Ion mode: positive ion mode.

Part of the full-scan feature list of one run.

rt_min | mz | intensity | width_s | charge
0.13 | 142.960 | 1.3e1 | 5 | -
0.15 | 112.963 | 1.6e1 | 4 | -
0.16 | 143.961 | 2.2e1 | 13 | -
0.17 | 128.957 | 5.0e1 | 11 | -
0.22 | 117.939 | 2.2e1 | 11 | -
0.23 | 186.956 | 3.1e1 | 5 | -
0.25 | 145.938 | 2.8e1 | 4 | -
0.32 | 128.957 | 4.8e1 | 4 | -
0.32 | 118.947 | 1.7e1 | 4 | -
0.32 | 112.961 | 1.5e1 | 7 | -
0.37 | 102.017 | 1.5e1 | 7 | -
0.38 | 158.003 | 2.2e1 | 18 | -
0.41 | 186.956 | 2.1e1 | 7 | -
0.43 | 117.939 | 2.3e1 | 14 | -
0.44 | 143.962 | 2.3e1 | 12 | -
0.46 | 158.008 | 2.6e1 | 4 | -
0.50 | 128.955 | 4.5e1 | 10 | -
0.54 | 186.953 | 2.1e1 | 13 | -
0.54 | 145.933 | 2.0e1 | 4 | -
0.60 | 128.958 | 4.8e1 | 7 | 1
0.63 | 142.966 | 1.3e1 | 8 | -
0.65 | 114.968 | 1.4e1 | 3 | -
0.68 | 129.139 | 2.1e1 | 3 | -
0.69 | 146.166 | 4.9e1 | 4 | -
0.70 | 133.003 | 3.8e1 | 4 | -
0.70 | 484.830 | 3.3e1 | 4 | -
0.70 | 153.037 | 2.8e1 | 5 | -
0.70 | 870.266 | 2.8e1 | 3 | -
0.70 | 710.745 | 1.3e1 | 4 | -
0.71 | 496.875 | 6.9e1 | 4 | -
0.71 | 557.822 | 6.8e1 | 4 | -
0.71 | 785.763 | 6.5e1 | 4 | -
0.71 | 870.761 | 6.4e1 | 3 | -
0.71 | 726.813 | 5.9e1 | 3 | -
0.71 | 100.030 | 5.8e1 | 4 | -
0.71 | 481.825 | 5.2e1 | 4 | -
0.71 | 301.888 | 4.7e1 | 4 | 1
0.71 | 123.045 | 4.4e1 | 5 | -
0.71 | 684.782 | 3.4e1 | 3 | -
0.71 | 697.820 | 3.1e1 | 3 | -
0.71 | 369.857 | 2.7e1 | 4 | -
0.71 | 883.745 | 2.7e1 | 3 | -
0.71 | 113.016 | 2.6e1 | 3 | -
0.71 | 540.846 | 1.9e1 | 3 | -
0.71 | 485.824 | 1.9e1 | 3 | -
0.72 | 584.851 | 7.9e1 | 4 | -
0.72 | 498.880 | 7.7e1 | 4 | -
0.72 | 754.805 | 6.8e1 | 2 | -
0.72 | 756.796 | 6.6e1 | 3 | -
0.72 | 215.911 | 6.4e1 | 4 | -
0.72 | 256.934 | 6.4e1 | 4 | -
0.72 | 615.820 | 5.7e1 | 4 | -
0.72 | 110.322 | 5.5e1 | 3 | -
0.72 | 582.852 | 5.5e1 | 4 | -
0.72 | 675.772 | 5.0e1 | 3 | -
0.72 | 529.842 | 4.7e1 | 4 | -
0.72 | 682.781 | 4.3e1 | 3 | -
0.72 | 872.750 | 4.1e1 | 3 | -
0.72 | 898.724 | 3.8e1 | 4 | -
0.72 | 110.685 | 3.6e1 | 4 | -
0.72 | 116.992 | 3.5e1 | 3 | -
0.72 | 110.267 | 3.4e1 | 3 | -
0.72 | 1014.701 | 2.6e1 | 3 | -
0.72 | 712.754 | 2.6e1 | 3 | -
0.72 | 228.965 | 1.7e1 | 2 | -
0.73 | 727.803 | 5.0e1 | 3 | -
0.73 | 152.036 | 3.5e1 | 4 | -
0.73 | 156.016 | 3.0e1 | 4 | -
0.73 | 536.852 | 2.9e1 | 3 | -
0.73 | 568.809 | 2.8e1 | 4 | -
0.73 | 711.753 | 2.8e1 | 4 | -
0.73 | 940.703 | 2.0e1 | 3 | -
0.73 | 151.957 | 1.6e1 | 4 | -
0.74 | 483.820 | 4.7e1 | 4 | -
0.74 | 297.936 | 4.4e1 | 5 | -
0.74 | 105.009 | 3.4e1 | 4 | -
0.85 | 120.071 | 6.1e1 | 7 | -
0.85 | 430.766 | 4.5e1 | 3 | -
0.85 | 544.690 | 4.0e1 | 3 | -
0.85 | 304.140 | 3.5e1 | 3 | -
0.86 | 176.889 | 3.7e1 | 4 | -
0.86 | 177.062 | 2.7e1 | 5 | -
0.86 | 300.051 | 2.2e1 | 2 | -
0.88 | 221.022 | 3.1e1 | 4 | -
0.89 | 513.093 | 5.5e1 | 2 | -
0.90 | 249.027 | 7.3e1 | 3 | -
0.92 | 134.050 | 8.0e1 | 9 | -
0.92 | 149.071 | 3.2e1 | 4 | -
0.92 | 106.056 | 2.1e1 | 7 | -
0.93 | 146.096 | 6.6e1 | 2 | -
0.93 | 677.131 | 6.5e1 | 3 | -
0.93 | 112.054 | 6.0e1 | 2 | -
0.93 | 696.683 | 5.1e1 | 2 | -
0.93 | 115.042 | 2.2e1 | 5 | -
0.94 | 332.122 | 6.8e1 | 3 | -
0.94 | 673.129 | 6.7e1 | 3 | -
0.94 | 475.151 | 6.6e1 | 3 | -
0.94 | 322.072 | 5.8e1 | 4 | -
0.94 | 645.116 | 4.8e1 | 3 | -
0.94 | 381.526 | 4.7e1 | 3 | -
0.94 | 615.114 | 3.6e1 | 2 | -
0.95 | 381.632 | 7.5e1 | 3 | -
0.95 | 133.064 | 7.4e1 | 6 | -
0.95 | 1543.221 | 7.2e1 | 2 | -
0.95 | 837.062 | 4.8e1 | 3 | -
0.95 | 396.020 | 4.7e1 | 3 | -
0.95 | 265.008 | 4.7e1 | 4 | -
0.95 | 776.059 | 4.7e1 | 3 | -
0.95 | 354.093 | 3.5e1 | 5 | -
0.96 | 1239.091 | 5.4e1 | 4 | -
0.96 | 314.070 | 4.6e1 | 4 | -
0.96 | 275.984 | 2.4e1 | 3 | -
0.96 | 185.008 | 5.9e1 | 3 | -
0.97 | 501.010 | 6.4e1 | 6 | -
0.97 | 499.090 | 4.7e1 | 4 | -
0.97 | 463.036 | 4.3e1 | 4 | -
0.97 | 553.025 | 3.8e1 | 5 | -
0.97 | 651.059 | 2.4e1 | 2 | -
0.98 | 227.012 | 6.3e1 | 3 | -
0.98 | 105.115 | 2.1e1 | 11 | -
0.98 | 945.054 | 1.6e1 | 6 | -
0.99 | 247.037 | 5.2e1 | 8 | -
0.99 | 222.939 | 4.2e1 | 3 | -
0.99 | 174.891 | 3.7e1 | 3 | -
0.99 | 157.014 | 2.3e1 | 5 | -
0.99 | 1141.114 | 1.7e1 | 4 | -
1.00 | 165.056 | 7.6e1 | 5 | -
1.00 | 123.049 | 6.8e1 | 5 | -
1.00 | 518.970 | 4.3e1 | 7 | -
1.00 | 210.938 | 2.0e1 | 6 | -
1.00 | 182.080 | 1.5e1 | 5 | -
1.00 | 1116.979 | 1.4e1 | 4 | -
1.01 | 147.075 | 4.8e1 | 3 | -
1.01 | 565.013 | 4.5e1 | 4 | -
1.01 | 517.976 | 4.3e1 | 7 | -
1.01 | 874.004 | 2.3e1 | 3 | -
1.01 | 508.996 | 2.5e1 | 6 | -
1.01 | 493.988 | 1.5e1 | 4 | -
1.02 | 384.060 | 6.2e1 | 6 | -
1.02 | 463.047 | 3.8e1 | 4 | -
1.02 | 174.895 | 3.3e1 | 4 | -
1.03 | 476.138 | 4.4e1 | 5 | -
1.03 | 678.969 | 1.4e1 | 4 | -
1.04 | 396.011 | 3.9e1 | 4 | -
1.04 | 707.169 | 3.5e1 | 4 | -
1.04 | 836.058 | 2.2e1 | 5 | -
1.04 | 382.900 | 2.0e1 | 4 | -
1.06 | 738.100 | 2.7e1 | 6 | -
1.06 | 860.072 | 2.4e1 | 3 | -
1.07 | 843.104 | 2.2e1 | 3 | -
1.07 | 781.094 | 1.4e1 | 4 | -
1.07 | 275.981 | 3.1e1 | 4 | -
1.07 | 531.032 | 1.8e1 | 6 | -
1.08 | 261.036 | 3.8e1 | 5 | -
1.09 | 275.987 | 4.2e1 | 4 | -
1.10 | 210.936 | 1.6e1 | 4 | -
1.11 | 432.997 | 1.9e1 | 7 | -
1.12 | 215.011 | 1.6e1 | 3 | -
1.13 | 543.113 | 2.4e1 | 3 | -
1.14 | 242.989 | 2.5e1 | 6 | -
1.15 | 138.057 | 2.3e1 | 5 | -
1.15 | 115.046 | 2.0e1 | 3 | -
1.15 | 379.964 | 2.0e1 | 3 | -
1.15 | 490.147 | 1.8e1 | 3 | -
1.16 | 247.035 | 4.8e1 | 5 | -
1.16 | 230.988 | 4.3e1 | 12 | -
1.16 | 489.158 | 1.5e1 | 3 | -
1.17 | 397.028 | 1.8e1 | 3 | -
1.18 | 130.052 | 5.3e1 | 6 | -
1.18 | 165.055 | 3.4e1 | 10 | -
1.18 | 150.059 | 3.0e1 | 6 | -
1.18 | 129.022 | 3.8e1 | 9 | -
1.18 | 230.981 | 3.6e1 | 8 | -
1.18 | 265.001 | 1.9e1 | 3 | -
1.19 | 157.015 | 3.4e1 | 7 | -
1.19 | 268.943 | 2.4e1 | 3 | -
1.20 | 110.014 | 1.3e1 | 7 | -
1.22 | 460.166 | 1.5e1 | 4 | -
1.23 | 128.955 | 1.8e1 | 6 | -
1.23 | 325.033 | 5.6e1 | 3 | -
1.23 | 127.043 | 3.1e1 | 12 | -
1.23 | 649.034 | 1.4e1 | 3 | -
1.24 | 455.089 | 2.2e1 | 4 | -
1.26 | 275.985 | 3.7e1 | 7 | -
1.26 | 116.074 | 1.4e1 | 5 | -
1.27 | 134.051 | 2.1e1 | 6 | -
1.27 | 115.045 | 1.6e1 | 5 | -
1.27 | 138.058 | 1.3e1 | 10 | -
1.28 | 139.004 | 2.8e1 | 8 | -
1.29 | 130.055 | 3.6e1 | 7 | -
1.29 | 275.981 | 3.2e1 | 7 | -
1.29 | 397.020 | 1.7e1 | 7 | -
1.30 | 247.033 | 2.8e1 | 2 | -
1.32 | 460.178 | 6.1e1 | 4 | 1
1.32 | 356.139 | 4.3e1 | 5 | -
1.33 | 136.065 | 7.8e1 | 3 | -
1.33 | 152.061 | 6.1e1 | 6 | -
1.33 | 386.011 | 4.8e1 | 3 | -
1.34 | 124.043 | 4.6e1 | 3 | -
1.34 | 112.053 | 2.1e1 | 5 | -
1.34 | 175.107 | 1.8e1 | 4 | -
1.35 | 141.963 | 2.7e1 | 12 | -
1.36 | 157.013 | 2.4e1 | 5 | -
1.39 | 175.024 | 2.3e1 | 4 | -
1.39 | 396.016 | 1.6e1 | 4 | -
1.41 | 191.016 | 1.9e1 | 4 | -
1.41 | 130.975 | 1.9e1 | 5 | -
1.42 | 128.954 | 1.5e1 | 10 | -
1.43 | 104.059 | 5.0e1 | 6 | -
1.44 | 104.113 | 4.5e1 | 14 | -
1.45 | 419.944 | 3.6e1 | 5 | -
1.45 | 420.954 | 1.7e1 | 5 | -
1.49 | 141.021 | 4.0e1 | 5 | -
1.49 | 115.046 | 1.7e1 | 2 | -
1.49 | 461.957 | 1.3e1 | 4 | -
1.50 | 449.952 | 5.2e1 | 5 | -
1.50 | 158.962 | 1.6e1 | 10 | -
1.51 | 113.029 | 5.5e1 | 6 | -
1.51 | 125.028 | 4.5e1 | 6 | -
1.51 | 201.955 | 2.0e1 | 5 | -
1.51 | 148.064 | 3.3e1 | 19 | -
1.52 | 175.021 | 3.3e1 | 11 | -
1.52 | 263.955 | 2.7e1 | 5 | -
1.52 | 382.010 | 2.5e1 | 5 | -
1.53 | 408.994 | 7.0e1 | 4 | -
1.53 | 230.984 | 6.9e1 | 6 | -
1.53 | 440.959 | 4.9e1 | 3 | -
1.53 | 189.123 | 3.9e1 | 3 | -
1.53 | 589.036 | 3.0e1 | 7 | -
1.53 | 321.986 | 2.3e1 | 7 | -
1.54 | 215.014 | 7.4e1 | 5 | -
1.54 | 230.990 | 6.4e1 | 4 | -
1.54 | 335.938 | 3.3e1 | 2 | -
1.55 | 111.013 | 6.6e1 | 6 | -
1.55 | 147.030 | 3.3e1 | 6 | -
1.55 | 442.948 | 2.7e1 | 4 | -
1.55 | 248.032 | 2.6e1 | 5 | -
1.56 | 130.051 | 4.4e1 | 11 | -
1.56 | 116.077 | 1.6e1 | 7 | -
1.56 | 256.121 | 1.5e1 | 2 | -
1.56 | 406.122 | 3.3e1 | 3 | -
1.56 | 116.073 | 1.6e1 | 6 | -
1.58 | 229.151 | 5.3e1 | 10 | -
1.58 | 674.124 | 1.5e1 | 5 | -
1.58 | 188.089 | 1.4e1 | 3 | -
1.59 | 127.041 | 1.4e1 | 7 | -
1.60 | 169.016 | 1.7e1 | 2 | -
1.61 | 130.054 | 6.3e1 | 12 | -
1.61 | 673.127 | 4.2e1 | 3 | -
1.61 | 337.582 | 3.6e1 | 3 | -
1.63 | 396.015 | 1.8e1 | 5 | -
1.66 | 256.124 | 3.0e1 | 5 | -
1.66 | 130.969 | 2.2e1 | 3 | -
1.67 | 205.030 | 2.0e1 | 5 | -
1.67 | 136.077 | 1.4e1 | 6 | -
1.67 | 124.050 | 1.7e1 | 3 | -
1.73 | 348.052 | 4.1e1 | 5 | -
1.73 | 143.959 | 1.6e1 | 11 | -
1.74 | 128.954 | 3.0e1 | 4 | -
1.75 | 130.969 | 2.3e1 | 5 | -
1.76 | 158.962 | 3.7e1 | 13 | -
1.76 | 104.110 | 2.2e1 | 3 | -
1.76 | 161.044 | 1.4e1 | 4 | -
1.76 | 152.073 | 1.3e1 | 5 | -
1.78 | 124.053 | 4.9e1 | 5 | -
1.78 | 141.962 | 4.3e1 | 11 | -
1.78 | 121.069 | 6.0e1 | 4 | -
1.78 | 127.045 | 1.7e1 | 6 | -
1.79 | 646.126 | 2.5e1 | 4 | -
1.79 | 337.069 | 1.7e1 | 8 | -
1.80 | 130.054 | 7.8e1 | 3 | -
1.80 | 515.101 | 2.7e1 | 5 | -
1.82 | 230.154 | 1.9e1 | 5 | -
1.83 | 113.039 | 7.5e1 | 4 | -
1.83 | 348.053 | 2.8e1 | 3 | -
1.83 | 148.061 | 1.9e1 | 3 | -
1.85 | 189.950 | 2.2e1 | 3 | -
1.85 | 525.178 | 2.1e1 | 5 | -
1.86 | 205.033 | 6.2e1 | 7 | -
1.86 | 407.978 | 3.4e1 | 3 | -
1.86 | 205.116 | 2.8e1 | 3 | -
1.86 | 130.968 | 1.9e1 | 3 | -
1.87 | 269.148 | 7.2e1 | 5 | -
1.87 | 289.964 | 4.4e1 | 4 | -
1.87 | 334.018 | 1.4e1 | 4 | -
1.88 | 119.053 | 6.1e1 | 5 | -
1.88 | 538.090 | 5.8e1 | 4 | -
1.88 | 219.128 | 4.7e1 | 6 | -
1.88 | 524.171 | 4.6e1 | 3 | -
1.88 | 275.007 | 4.4e1 | 3 | -
1.88 | 485.098 | 3.5e1 | 2 | -
1.88 | 275.556 | 2.9e1 | 4 | -
1.89 | 229.149 | 7.0e1 | 3 | -
1.89 | 130.055 | 7.0e1 | 3 | -
1.89 | 152.060 | 4.4e1 | 4 | -
1.89 | 298.552 | 4.3e1 | 3 | 2
1.89 | 189.956 | 2.5e1 | 3 | -
1.89 | 279.090 | 2.4e1 | 4 | -
1.89 | 213.977 | 1.9e1 | 4 | -
1.90 | 260.157 | 5.2e1 | 5 | -
1.90 | 189.122 | 4.4e1 | 4 | -
1.90 | 159.028 | 2.1e1 | 3 | -
1.90 | 221.082 | 1.9e1 | 4 | -
1.91 | 113.969 | 3.4e1 | 27 | -
1.91 | 142.051 | 3.0e1 | 4 | -
1.92 | 159.030 | 2.1e1 | 4 | -
1.93 | 188.051 | 1.8e1 | 5 | -
1.95 | 260.153 | 5.3e1 | 3 | -
1.96 | 270.099 | 6.7e1 | 4 | -
1.96 | 121.069 | 2.1e1 | 7 | -
1.97 | 613.124 | 2.7e1 | 4 | -
1.99 | 158.963 | 4.6e1 | 8 | -
1.99 | 219.130 | 4.6e1 | 5 | -
1.99 | 158.002 | 1.4e1 | 3 | -
2.00 | 141.965 | 4.0e1 | 9 | -
2.00 | 311.110 | 2.8e1 | 2 | -
2.00 | 233.144 | 5.7e1 | 4 | -
2.02 | 780.265 | 6.0e1 | 2 | -
2.04 | 258.137 | 4.7e1 | 4 | -
2.04 | 116.075 | 4.5e1 | 4 | -
2.04 | 288.200 | 2.5e1 | 7 | -
2.05 | 447.174 | 3.9e1 | 3 | -
2.08 | 158.005 | 2.2e1 | 3 | -
2.09 | 239.096 | 3.2e1 | 3 | -
2.11 | 215.136 | 1.8e1 | 4 | -
2.11 | 246.140 | 4.1e1 | 4 | -
2.11 | 184.060 | 4.0e1 | 4 | -
2.11 | 335.159 | 2.0e1 | 4 | -
2.15 | 422.093 | 2.7e1 | 5 | -
2.15 | 251.102 | 1.9e1 | 4 | -
2.20 | 158.965 | 5.9e1 | 8 | -
2.20 | 203.076 | 3.5e1 | 4 | -
2.20 | 128.953 | 2.6e1 | 7 | -
2.20 | 130.012 | 1.4e1 | 3 | -
2.21 | 141.962 | 4.7e1 | 26 | 1
2.21 | 186.954 | 1.9e1 | 7 | -
2.22 | 304.143 | 1.8e1 | 3 | -
2.23 | 269.106 | 4.8e1 | 2 | -
2.23 | 111.021 | 1.8e1 | 8 | -
2.23 | 304.137 | 1.7e1 | 5 | -
2.26 | 113.969 | 5.1e1 | 36 | -
2.26 | 268.092 | 1.5e1 | 3 | -
2.27 | 160.078 | 6.4e1 | 4 | -
2.27 | 158.961 | 6.2e1 | 9 | -
2.27 | 296.113 | 4.8e1 | 4 | -
2.27 | 323.047 | 2.2e1 | 4 | -
2.27 | 358.187 | 1.9e1 | 3 | -
2.27 | 151.102 | 1.3e1 | 5 | -
2.28 | 239.098 | 2.6e1 | 3 | -
2.28 | 182.083 | 1.8e1 | 6 | -
2.29 | 539.100 | 3.8e1 | 3 | -
2.30 | 141.059 | 1.9e1 | 3 | -
2.31 | 388.209 | 3.4e1 | 5 | -
2.31 | 130.052 | 1.7e1 | 6 | -
2.33 | 189.123 | 7.2e1 | 4 | -
2.33 | 286.133 | 5.7e1 | 6 | -
2.34 | 331.189 | 2.3e1 | 3 | -
2.34 | 111.023 | 1.9e1 | 8 | -
2.38 | 158.007 | 2.5e1 | 5 | -
2.38 | 186.958 | 2.1e1 | 9 | -
2.38 | 143.041 | 1.3e1 | 7 | -
2.39 | 459.185 | 2.5e1 | 3 | -
2.39 | 359.217 | 1.6e1 | 4 | -
2.41 | 102.018 | 1.3e1 | 13 | -
2.42 | 111.990 | 1.5e1 | 5 | -
2.43 | 114.975 | 1.6e1 | 4 | -
2.44 | 169.049 | 6.6e1 | 4 | -
2.45 | 334.143 | 2.8e1 | 4 | -
2.45 | 554.934 | 1.4e1 | 4 | -
2.47 | 158.002 | 2.7e1 | 7 | -
2.47 | 343.175 | 1.7e1 | 2 | -
2.47 | 111.026 | 1.4e1 | 6 | -
2.48 | 215.140 | 2.8e1 | 5 | -
2.49 | 286.163 | 5.1e1 | 4 | -
2.49 | 288.187 | 2.4e1 | 4 | -
2.50 | 247.957 | 4.6e1 | 4 | -
2.50 | 171.024 | 3.4e1 | 4 | -
2.51 | 219.963 | 6.5e1 | 4 | -
2.55 | 549.127 | 7.7e1 | 3 | -
2.55 | 166.908 | 5.2e1 | 3 | -
2.55 | 107.053 | 4.1e1 | 4 | -
2.55 | 166.396 | 2.8e1 | 3 | -
2.55 | 322.200 | 2.2e1 | 3 | -
2.56 | 745.317 | 5.4e1 | 4 | -
2.57 | 158.009 | 1.6e1 | 3 | -
2.58 | 179.069 | 4.7e1 | 3 | -
2.58 | 186.958 | 1.6e1 | 3 | -
2.59 | 379.143 | 2.3e1 | 2 | -
2.60 | 344.072 | 4.1e1 | 3 | -
2.60 | 128.954 | 3.3e1 | 9 | -
2.60 | 434.136 | 2.8e1 | 4 | -
2.60 | 206.045 | 4.3e1 | 3 | -
2.62 | 158.005 | 2.8e1 | 4 | -
2.63 | 295.120 | 3.4e1 | 3 | -
2.63 | 390.173 | 2.5e1 | 4 | -
2.63 | 252.066 | 2.5e1 | 4 | -
2.64 | 369.983 | 6.5e1 | 5 | -
2.64 | 155.034 | 5.4e1 | 3 | -
2.65 | 318.187 | 4.8e1 | 3 | -
2.65 | 370.989 | 3.8e1 | 5 | -
